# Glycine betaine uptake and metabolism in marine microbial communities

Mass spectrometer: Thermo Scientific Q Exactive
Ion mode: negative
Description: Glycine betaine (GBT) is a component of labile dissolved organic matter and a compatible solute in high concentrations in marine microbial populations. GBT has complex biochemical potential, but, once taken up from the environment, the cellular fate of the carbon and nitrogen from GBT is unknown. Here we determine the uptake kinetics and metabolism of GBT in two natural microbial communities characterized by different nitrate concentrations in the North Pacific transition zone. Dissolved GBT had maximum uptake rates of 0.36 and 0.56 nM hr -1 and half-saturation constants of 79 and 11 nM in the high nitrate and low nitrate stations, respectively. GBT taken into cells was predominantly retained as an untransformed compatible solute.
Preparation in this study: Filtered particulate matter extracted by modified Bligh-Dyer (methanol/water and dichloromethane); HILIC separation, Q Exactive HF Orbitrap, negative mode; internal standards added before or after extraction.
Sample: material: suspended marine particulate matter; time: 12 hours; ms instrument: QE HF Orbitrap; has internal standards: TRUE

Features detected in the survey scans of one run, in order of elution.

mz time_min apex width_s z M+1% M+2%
96.008 0.08 1.0e6 4 - - -
140.045 0.08 8.8e5 4 - - -
94.029 0.08 8.2e5 6 - - -
138.030 0.08 8.0e5 6 - - -
72.992 0.08 7.5e5 5 - - -
183.067 0.08 6.8e5 8 - - -
169.051 0.08 6.0e5 6 - - -
155.035 0.08 5.9e5 6 - - -
74.023 0.08 5.9e5 7 - - -
143.035 0.08 5.8e5 6 - - -
114.018 0.08 5.7e5 4 - - -
164.082 0.08 5.6e5 6 - - -
185.082 0.08 5.6e5 6 - - -
112.039 0.08 4.7e5 5 - - -
88.003 0.08 4.5e5 6 - - -
100.003 0.08 4.0e5 5 - - -
71.013 0.08 3.1e5 12 - - -
99.007 0.08 1.7e5 13 - - -
160.892 0.12 7.1e5 4 - - -
87.007 0.12 4.8e5 7 - - -
96.969 0.12 3.8e5 7 - - -
87.019 0.12 2.8e5 26 - - -
63.991 0.12 1.7e5 4 - - -
103.015 0.12 1.2e5 5 - - -
197.083 0.13 2.2e5 6 - - -
201.089 0.13 2.1e5 5 - - -
60.869 0.15 2.5e5 8 - - -
73.016 0.15 2.3e5 19 - - -
164.034 0.15 1.6e5 7 - - -
146.965 0.15 1.4e5 7 - - -
205.159 0.16 1.7e5 9 - - -
115.039 0.16 1.6e5 8 - - -
336.327 0.16 1.4e5 6 - - -
138.019 0.18 1.5e5 22 - - -
227.945 0.20 2.8e5 8 - - -
128.009 0.24 1.1e5 12 - - -
138.909 0.26 1.8e5 19 - - -
101.060 0.28 3.5e5 42 - - -
210.059 0.29 8.7e5 13 - - -
72.008 0.29 5.6e5 32 - - -
